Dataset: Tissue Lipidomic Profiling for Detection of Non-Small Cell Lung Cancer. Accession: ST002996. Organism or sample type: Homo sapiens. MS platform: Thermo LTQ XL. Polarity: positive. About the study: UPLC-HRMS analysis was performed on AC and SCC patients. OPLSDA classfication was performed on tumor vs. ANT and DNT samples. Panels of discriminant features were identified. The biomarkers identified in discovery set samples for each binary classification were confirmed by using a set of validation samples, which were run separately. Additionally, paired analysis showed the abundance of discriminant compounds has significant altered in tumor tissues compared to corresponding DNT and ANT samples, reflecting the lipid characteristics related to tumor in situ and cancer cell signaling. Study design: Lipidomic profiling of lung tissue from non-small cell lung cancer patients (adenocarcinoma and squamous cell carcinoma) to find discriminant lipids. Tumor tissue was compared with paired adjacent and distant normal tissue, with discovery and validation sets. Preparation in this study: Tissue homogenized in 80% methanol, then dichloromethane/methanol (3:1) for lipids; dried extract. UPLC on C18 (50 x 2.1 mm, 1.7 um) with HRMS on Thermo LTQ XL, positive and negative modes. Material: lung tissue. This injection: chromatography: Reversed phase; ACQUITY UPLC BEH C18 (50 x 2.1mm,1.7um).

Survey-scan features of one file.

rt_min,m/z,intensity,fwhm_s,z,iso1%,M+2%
3.32,441.452,4.6e5,36,-,-,-
3.32,166.086,4.5e5,85,-,-,-
3.34,550.392,3.7e6,12,1,34,9
3.34,632.465,1.5e6,12,1,46,-
3.34,508.457,1.4e6,11,1,31,-
3.34,524.467,4.8e5,14,-,-,-
3.36,165.091,1.3e6,14,-,-,-
3.36,793.501,1.2e6,20,-,-,-
3.36,429.372,9.2e5,14,1,32,-
3.36,822.563,9.0e5,57,-,-,-
3.36,874.580,8.9e5,20,1,56,-
3.36,764.545,6.1e5,20,1,46,-
3.36,621.629,5.6e5,26,-,-,-
3.36,356.388,4.9e5,18,-,-,-
3.36,364.357,4.8e5,12,-,-,-
3.38,622.504,3.8e6,11,1,45,-
3.38,359.258,1.6e6,9,1,28,-
3.38,498.451,1.3e6,11,1,35,-
3.38,784.547,1.1e6,13,1,56,-
3.40,884.543,5.7e6,11,1,53,18
3.40,867.516,1.4e6,9,1,55,18
3.40,774.526,7.5e5,15,1,51,-
3.40,596.488,4.8e5,17,-,-,-
3.42,464.431,1.1e6,12,-,-,-
3.42,849.505,6.9e5,11,1,53,-
3.42,583.414,6.7e5,15,-,-,-
3.42,250.178,5.2e5,44,-,-,-
3.42,150.103,4.7e5,162,-,-,-
3.44,810.564,1.8e6,12,1,44,14
3.44,694.501,7.4e5,12,-,-,-
3.44,578.435,5.0e5,9,-,-,-
3.46,642.436,5.7e6,8,1,43,11
3.46,625.409,1.2e6,8,1,49,-
3.46,683.462,1.1e6,8,1,33,-
3.46,423.347,9.0e5,7,-,-,-
3.46,560.503,5.1e5,13,-,-,-
3.47,335.258,3.1e6,19,1,25,-
3.47,420.404,1.0e6,9,-,-,-
3.47,756.516,8.3e5,20,1,53,-
3.47,750.506,4.6e5,15,-,-,-
3.49,590.454,2.1e6,14,-,-,-
3.49,769.501,1.5e6,27,-,-,-
3.49,416.365,9.4e5,11,-,-,-
3.51,647.512,5.1e6,11,1,50,15
3.51,670.467,3.3e6,9,1,38,-
3.51,653.441,7.6e5,7,1,45,-
3.51,711.493,7.1e5,8,-,-,-
3.51,826.538,5.5e5,7,-,-,-
3.51,434.375,5.1e5,13,-,-,-
3.53,502.410,1.6e6,9,1,37,-
3.53,519.367,4.5e5,7,-,-,-
3.55,509.324,3.5e6,8,1,32,6
3.55,436.415,2.8e6,9,1,32,-
3.55,810.527,2.7e6,22,1,54,-
3.55,530.441,2.1e6,8,1,31,-
3.55,516.426,1.7e6,9,1,42,-
3.55,564.438,1.4e6,12,1,32,-
3.55,698.535,7.9e5,14,1,49,-
3.55,591.457,7.5e5,13,-,-,-
3.55,794.502,4.9e5,19,-,-,-
3.55,780.516,4.7e5,27,-,-,-
3.57,860.543,6.7e6,11,1,59,-
3.57,786.527,3.7e6,22,1,50,-
3.57,454.425,1.9e6,9,1,31,-
3.57,843.516,1.8e6,11,1,53,-
3.57,476.407,1.5e6,9,1,36,-
3.57,172.133,9.2e5,192,-,-,-
3.57,751.488,5.3e5,22,-,-,-
3.59,354.409,1.9e6,14,1,26,-
3.59,510.451,7.1e5,13,1,37,-
3.59,722.533,6.9e5,12,-,-,-
3.59,463.378,4.6e5,13,-,-,-
3.59,435.467,4.5e5,22,-,-,-
3.61,672.456,2.0e6,11,1,42,-
3.61,388.394,7.8e5,74,-,-,-
3.61,865.497,6.0e5,8,1,67,-
3.61,476.377,5.2e5,7,-,-,-
3.63,673.527,7.8e6,13,1,51,14
3.63,614.452,9.2e5,14,1,39,-
3.63,388.270,8.1e5,9,-,-,-
3.63,825.505,8.1e5,11,-,-,-
3.63,695.507,4.4e5,27,-,-,-
3.65,385.350,5.0e6,136,-,-,-
3.65,352.357,9.0e5,12,-,-,-
3.65,600.556,8.5e5,11,1,37,-
3.65,405.420,7.4e5,14,-,-,-
3.65,360.150,4.9e5,102,-,-,-
3.67,612.163,6.2e6,11,1,58,40
3.67,700.491,2.3e6,15,1,38,-
3.67,594.449,2.2e6,11,1,37,-
3.67,610.408,1.2e6,16,1,37,-
3.67,468.477,6.2e5,16,1,43,-
3.67,760.512,6.1e5,25,-,-,-
3.67,705.554,5.7e5,12,-,-,-
3.69,768.553,1.4e6,12,1,47,-
3.69,588.436,7.3e5,12,-,-,-
3.71,548.407,4.0e6,12,1,36,-
3.71,841.498,2.6e6,13,1,45,-
3.71,419.352,9.9e5,9,-,-,-
3.71,698.473,7.0e5,11,1,45,-
